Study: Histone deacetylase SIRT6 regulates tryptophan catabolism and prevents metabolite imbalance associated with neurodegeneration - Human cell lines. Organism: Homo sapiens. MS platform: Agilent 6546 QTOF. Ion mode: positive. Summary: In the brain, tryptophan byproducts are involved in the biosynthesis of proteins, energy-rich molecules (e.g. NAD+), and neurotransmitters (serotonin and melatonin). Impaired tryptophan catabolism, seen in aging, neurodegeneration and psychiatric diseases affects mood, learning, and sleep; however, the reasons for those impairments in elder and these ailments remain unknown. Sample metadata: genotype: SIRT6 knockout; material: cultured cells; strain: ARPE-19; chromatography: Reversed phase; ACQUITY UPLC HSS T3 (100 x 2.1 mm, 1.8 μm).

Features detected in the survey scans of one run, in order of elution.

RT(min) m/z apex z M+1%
15.61 363.310 4.5e4 - -
15.61 320.315 3.5e4 1 17
15.61 151.096 1.9e4 - -
15.63 540.446 1.4e5 1 31
15.63 309.203 2.3e4 - -
15.65 489.318 5.2e4 1 30
15.65 612.503 3.0e4 1 34
15.67 445.291 4.0e4 1 26
15.69 401.265 3.5e4 1 27
15.69 319.283 2.5e4 - -
15.76 680.479 1.0e5 - -
15.76 485.111 9.5e4 1 46
15.76 508.188 4.4e4 - -
15.76 501.085 2.9e4 - -
15.80 628.193 2.5e4 1 58
15.80 452.336 2.3e4 - -
15.80 429.260 2.1e4 - -
15.82 656.225 6.0e4 1 59
15.82 633.149 5.5e4 1 54
15.82 687.441 4.4e4 - -
15.82 649.123 2.8e4 1 65
15.86 681.482 4.9e4 - -
15.88 336.310 1.3e5 1 27
15.88 365.345 6.9e4 - -
15.88 320.315 6.5e4 1 23
15.88 292.284 4.4e4 - -
15.88 959.685 3.6e4 1 70
15.88 357.239 3.4e4 - -
15.88 275.258 3.1e4 - -
15.90 568.477 4.4e4 1 38
15.90 413.286 2.4e4 1 32
15.90 386.341 2.4e4 1 30
15.92 217.104 4.5e4 - -
15.92 457.312 2.5e4 1 33
15.92 415.041 2.1e4 - -
15.97 682.362 4.6e4 - -
15.97 659.286 3.2e4 - -
15.99 450.320 2.4e4 1 32
15.99 427.245 1.9e4 - -
16.05 746.561 5.3e4 1 45
16.05 751.516 3.9e4 1 37
16.05 501.339 2.0e4 - -
16.09 702.535 1.3e5 1 45
16.09 707.490 8.7e4 - -
16.13 660.515 2.4e4 - -
16.15 790.587 2.1e4 1 49
16.17 615.486 1.3e5 1 22
16.17 524.451 5.0e4 1 37
16.17 662.591 3.0e4 1 50
16.17 529.407 2.7e4 1 35
16.17 621.444 2.0e4 - -
16.19 396.346 9.9e4 1 32
16.19 456.367 8.6e4 1 32
16.19 505.349 8.1e4 1 34
16.19 500.393 4.5e4 1 39
16.22 412.341 1.5e5 1 29
16.22 368.315 8.9e4 1 32
16.22 484.399 8.9e4 1 33
16.22 572.462 4.3e4 1 18
16.22 433.271 4.3e4 1 31
16.22 389.245 3.1e4 1 25
16.24 723.464 2.1e4 1 49
16.26 547.359 8.8e4 - -
16.26 533.392 3.8e4 1 18
16.28 659.512 9.7e4 - -
16.28 489.365 5.3e4 1 18
16.28 679.438 4.5e4 1 35
16.28 686.540 2.9e4 1 44
16.30 311.255 1.3e5 1 23
16.30 377.325 5.7e4 1 30
16.30 371.255 4.8e4 - -
16.30 334.331 4.6e4 1 20
16.30 667.547 4.6e4 - -
16.30 333.299 3.3e4 1 24
16.30 151.096 2.4e4 - -
16.30 468.414 2.1e4 - -
16.32 635.412 6.0e4 1 33
16.32 642.514 5.2e4 - -
16.36 598.487 8.9e4 1 33
16.36 591.386 7.2e4 1 36
16.38 554.461 1.5e5 1 38
16.38 548.363 2.6e4 - -
16.38 668.550 2.0e4 - -
16.42 503.333 9.6e4 1 31
16.45 395.355 1.3e5 - -
16.45 459.307 7.4e4 1 26
16.45 415.281 7.0e4 1 27
16.45 351.329 4.3e4 - -
16.45 424.389 2.8e4 - -
16.45 406.388 2.0e4 1 37
16.45 450.414 1.9e4 1 43
16.47 480.425 5.0e4 - -
16.47 485.380 4.4e4 1 28
16.47 508.456 1.9e4 1 36
16.51 707.167 5.1e4 1 63
16.51 425.286 4.8e4 - -
16.51 909.713 3.8e4 1 63
16.51 417.296 3.4e4 - -
16.51 461.322 2.9e4 - -
16.51 448.362 2.4e4 - -
16.51 867.703 2.3e4 - -
16.51 913.742 2.1e4 1 59
16.51 885.710 2.0e4 1 58
16.53 889.745 1.1e5 1 62
16.53 941.776 6.2e4 1 67
16.53 730.243 5.9e4 1 70
16.53 841.687 4.5e4 1 54
16.53 226.951 3.7e4 - -
16.53 911.727 3.4e4 1 58
16.53 883.696 2.6e4 1 64
16.53 702.212 2.5e4 1 65
16.53 723.141 2.3e4 1 68
16.53 937.743 2.2e4 1 62
16.55 373.270 2.2e4 - -
16.57 158.964 3.7e4 - -
16.59 610.183 2.0e4 1 59
16.68 391.283 7.4e4 1 29
16.68 464.373 4.4e4 1 32
16.68 429.239 3.3e4 1 32
16.68 803.541 2.5e4 1 54
16.72 265.962 3.1e4 - -
16.76 270.279 5.6e4 - -
16.76 935.729 1.8e4 - -
16.78 441.354 3.1e4 1 30
16.78 464.430 1.9e4 1 41
16.82 393.297 1.3e5 1 26
16.82 416.373 6.7e4 1 28
16.82 760.577 1.9e4 1 57
16.86 716.550 5.4e4 1 46
16.88 559.130 8.0e4 1 52
16.88 129.987 6.7e4 - -
16.88 575.104 3.1e4 - -
16.88 554.175 2.5e4 - -
16.91 672.524 9.3e4 1 41
16.91 582.206 8.0e4 1 57
16.91 677.479 6.4e4 1 38
16.95 628.498 1.4e5 1 43
16.95 633.453 1.1e5 1 33
16.95 649.428 2.8e4 1 40
16.99 605.401 3.8e4 1 30
17.01 561.375 4.6e4 1 30
17.03 364.341 7.9e4 - -
17.03 325.271 5.8e4 1 20
17.03 517.349 4.8e4 1 28
17.03 473.323 3.6e4 1 29
17.03 429.297 3.3e4 1 28
17.03 464.430 2.8e4 1 34
17.03 385.271 2.3e4 - -
17.03 391.341 1.9e4 - -
17.09 186.221 4.7e4 - -
17.11 171.185 6.6e4 1 13
17.13 764.572 6.7e4 1 51
17.13 700.555 4.5e4 1 41
17.13 693.454 2.0e4 - -
17.18 763.516 1.3e5 1 57
17.18 656.529 1.0e5 1 44
17.18 420.404 6.3e4 1 30
17.22 516.425 2.7e4 1 42
17.22 624.538 2.2e4 1 42
17.24 467.412 6.1e4 1 21
17.24 240.180 5.9e4 - -
17.24 580.513 3.5e4 1 35
17.24 642.514 3.5e4 1 43
17.24 732.223 2.0e4 - -
17.26 74.096 1.5e5 - -
17.26 510.435 1.5e5 1 35
17.26 864.763 1.4e5 1 61
17.26 964.851 1.2e5 1 64
17.26 554.461 9.8e4 1 32
17.26 932.789 9.6e4 1 63
17.26 934.803 8.1e4 1 57
17.26 890.777 8.0e4 1 62
17.26 710.643 7.3e4 1 50
17.26 892.792 6.7e4 1 59
17.26 906.773 6.2e4 1 57
17.26 598.487 6.0e4 1 38
17.26 936.818 5.5e4 1 52
17.26 960.819 5.4e4 1 56
17.26 348.346 4.9e4 1 25
17.26 489.356 4.3e4 1 22
17.26 904.759 4.3e4 1 57
17.26 910.803 4.2e4 1 59
17.26 91.123 3.7e4 - -
17.26 930.774 3.6e4 1 74
17.26 679.476 3.4e4 - -
17.26 237.053 3.3e4 - -
17.26 766.689 3.3e4 1 48
17.26 740.674 3.2e4 1 51
17.26 284.206 3.0e4 - -
17.26 768.668 2.6e4 1 47
17.26 951.823 2.5e4 1 68
17.26 227.025 2.4e4 - -
17.26 838.746 2.4e4 1 59
17.26 754.653 2.4e4 1 57
17.26 950.800 2.4e4 - -
17.26 976.816 2.3e4 1 70
17.26 740.638 2.2e4 1 59
17.26 748.583 2.2e4 1 44
17.26 794.684 2.1e4 1 59
17.26 918.809 2.1e4 1 77
17.26 766.653 2.0e4 1 70
17.26 104.023 1.8e4 - -
17.26 978.831 1.8e4 1 61
17.28 306.169 4.9e4 - -
17.28 908.787 4.7e4 1 59
17.28 127.099 4.5e4 - -
17.28 958.804 4.2e4 1 65
17.28 536.487 3.7e4 1 35
17.28 544.456 3.5e4 1 42
17.28 492.461 3.2e4 1 35
17.28 113.071 2.8e4 - -
17.28 686.540 2.2e4 - -
17.28 726.624 2.0e4 1 51
17.28 492.403 1.9e4 - -
17.28 850.746 1.9e4 1 67
17.30 130.097 3.6e4 - -
17.30 176.139 3.4e4 - -
17.30 431.383 2.9e4 - -
17.30 792.604 2.3e4 - -
17.30 448.435 2.2e4 - -
17.30 143.154 2.1e4 - -
17.30 196.154 2.0e4 - -
17.30 767.527 2.0e4 1 40
17.32 104.107 6.7e4 - -
17.32 115.123 4.8e4 - -
17.32 777.567 2.5e4 1 65
17.36 130.159 1.1e5 1 13
17.36 137.070 2.0e4 - -
17.39 122.096 1.5e5 1 11
17.39 173.201 2.9e4 - -
17.41 217.104 6.1e4 - -
17.41 208.890 2.5e4 - -
17.43 206.893 3.7e4 - -
17.43 232.896 3.4e4 - -
17.43 341.265 3.0e4 1 24
17.43 96.922 2.9e4 - -
17.43 261.130 2.8e4 - -
17.43 410.855 2.8e4 - -
17.43 342.868 2.6e4 - -
17.43 274.881 2.1e4 - -
17.43 311.255 1.9e4 - -
17.45 216.922 1.4e5 - -
17.45 399.307 1.1e5 1 27
17.45 355.281 7.9e4 - -
17.45 148.935 6.5e4 - -
17.45 82.945 6.3e4 - -
17.45 385.292 5.2e4 1 21
17.45 218.919 4.8e4 - -
17.45 173.078 4.7e4 - -
17.45 121.974 3.8e4 - -
17.45 478.842 2.7e4 - -
17.45 150.932 2.6e4 - -
17.45 546.830 2.3e4 - -
17.47 352.897 5.9e4 - -
17.47 420.884 5.6e4 - -
17.47 185.114 4.7e4 - -
17.47 284.910 4.3e4 - -
17.47 326.876 2.4e4 - -
17.47 721.377 2.3e4 1 45
17.47 354.894 2.1e4 - -
17.47 422.881 1.9e4 - -
17.49 132.003 1.5e5 - -
17.49 65.012 5.8e4 - -
17.49 325.271 5.4e4 1 22
17.49 488.872 4.8e4 - -
17.49 556.859 4.7e4 - -
17.49 624.846 4.6e4 - -
17.49 692.833 4.0e4 - -
17.49 760.821 3.4e4 - -
17.49 828.808 3.3e4 - -
17.49 765.403 2.9e4 1 35
17.49 896.795 2.8e4 - -
17.49 747.490 2.3e4 1 58
17.49 964.782 2.2e4 - -
17.49 809.430 2.2e4 1 49
17.51 362.926 1.4e5 - -
17.51 294.938 1.3e5 - -
17.51 430.913 1.1e5 1 9
17.51 498.900 9.7e4 1 10
17.51 106.950 9.1e4 - -
17.51 566.888 8.8e4 - -
17.51 242.925 8.3e4 - -
17.51 634.875 7.9e4 - -
17.51 702.862 6.6e4 - -
17.51 770.849 5.4e4 - -
17.51 838.837 5.0e4 - -
17.51 906.825 4.1e4 - -
17.51 310.912 3.2e4 - -
17.51 174.938 3.1e4 - -
17.51 974.811 3.1e4 - -
17.51 582.862 2.6e4 - -
17.51 650.849 2.2e4 - -
17.51 718.836 1.9e4 - -
17.51 786.823 1.9e4 - -
17.53 79.989 6.8e4 - -
17.53 378.900 3.5e4 - -
17.53 446.887 3.5e4 - -
17.53 514.874 2.8e4 - -
17.53 162.907 1.9e4 - -
17.55 312.362 9.6e4 - -
17.55 284.331 8.1e4 1 22
17.55 194.154 3.6e4 - -
17.55 165.113 3.5e4 - -
17.55 258.279 2.5e4 - -
17.57 177.134 1.0e5 - -
17.57 257.147 9.1e4 1 12
17.57 904.589 6.1e4 1 54
17.57 141.113 6.1e4 - -
17.57 176.139 5.5e4 - -
17.57 131.037 4.7e4 - -
17.57 931.526 4.5e4 1 54
17.57 798.507 3.6e4 1 62
17.57 174.017 3.0e4 - -
17.57 113.071 2.2e4 - -
17.57 253.140 2.2e4 - -
17.57 824.526 2.1e4 1 53
17.57 851.463 2.1e4 1 46
17.57 298.346 2.1e4 - -
17.57 658.508 1.9e4 1 46
17.59 680.479 1.5e5 1 49
17.59 59.060 9.4e4 - -
17.59 408.367 8.9e4 1 28
17.59 452.393 8.9e4 1 29
17.59 496.420 8.4e4 1 32
17.59 663.453 8.2e4 1 53
17.59 482.404 7.8e4 1 30
17.59 394.352 6.6e4 1 29
17.59 540.446 6.3e4 1 36
17.59 364.341 5.4e4 1 26
17.59 802.513 5.3e4 1 53
17.59 139.050 5.1e4 - -
17.59 194.117 4.5e4 - -
17.59 570.456 4.4e4 1 37
17.59 584.472 4.4e4 1 30
17.59 720.552 4.0e4 1 52
17.59 512.415 3.6e4 - -
17.59 424.362 3.5e4 - -
17.59 614.482 3.3e4 1 33
17.59 350.326 3.2e4 1 25
17.59 380.336 3.1e4 1 25
17.59 628.498 2.6e4 1 39
17.59 195.122 1.9e4 - -
17.62 438.378 6.9e4 1 25
17.62 526.430 6.3e4 1 32
17.62 468.388 3.7e4 1 36
17.62 556.440 2.3e4 1 40
17.64 931.734 5.2e4 1 55
17.64 905.718 2.9e4 1 61
17.64 123.091 2.5e4 - -
17.64 957.750 2.3e4 1 56
17.66 272.258 4.2e4 - -
17.66 294.240 2.4e4 - -
17.66 942.779 2.4e4 1 39
17.66 113.107 2.0e4 - -
17.68 890.748 3.5e4 1 37
17.68 116.107 2.9e4 - -
17.68 856.502 1.9e4 1 48
17.70 173.201 5.3e4 - -
17.70 804.476 4.1e4 1 48
17.70 806.491 4.0e4 1 55
17.72 834.521 4.3e4 1 52
17.72 105.954 4.3e4 - -
17.72 725.508 4.2e4 1 43
17.72 504.359 3.8e4 1 34
17.72 829.481 3.8e4 1 51
17.72 140.076 3.6e4 - -
17.74 812.540 1.3e5 1 50
17.74 909.544 1.0e5 1 53
17.74 103.955 9.2e4 - -
17.74 147.076 7.6e4 - -
17.74 261.087 7.3e4 1 10
17.74 784.512 7.3e4 1 48
17.74 782.494 7.0e4 1 47
17.74 732.479 3.2e4 1 49
17.74 780.549 2.4e4 1 51
17.74 352.054 2.2e4 - -
17.74 716.521 2.1e4 1 50
17.74 760.509 2.1e4 1 46
17.74 859.528 1.9e4 1 58
17.76 124.087 1.4e5 1 8
17.76 330.072 7.9e4 1 15
17.76 689.557 3.4e4 1 44
17.76 887.562 3.1e4 1 52
17.76 840.573 3.1e4 1 65
17.76 835.665 3.0e4 1 56
17.76 788.541 2.9e4 1 52
17.76 758.495 2.7e4 1 51
17.76 836.539 2.2e4 1 63
17.76 627.533 2.1e4 1 46
17.76 687.542 2.0e4 1 44
17.76 762.525 1.9e4 - -
17.76 222.954 1.9e4 - -
17.78 182.961 4.7e4 - -
17.80 100.112 5.5e4 - -
17.80 280.091 3.6e4 - -
17.80 258.110 3.5e4 - -
17.80 158.165 1.9e4 - -
17.82 265.111 5.7e4 1 18
17.82 639.223 2.1e4 - -
17.84 813.683 3.1e4 1 52
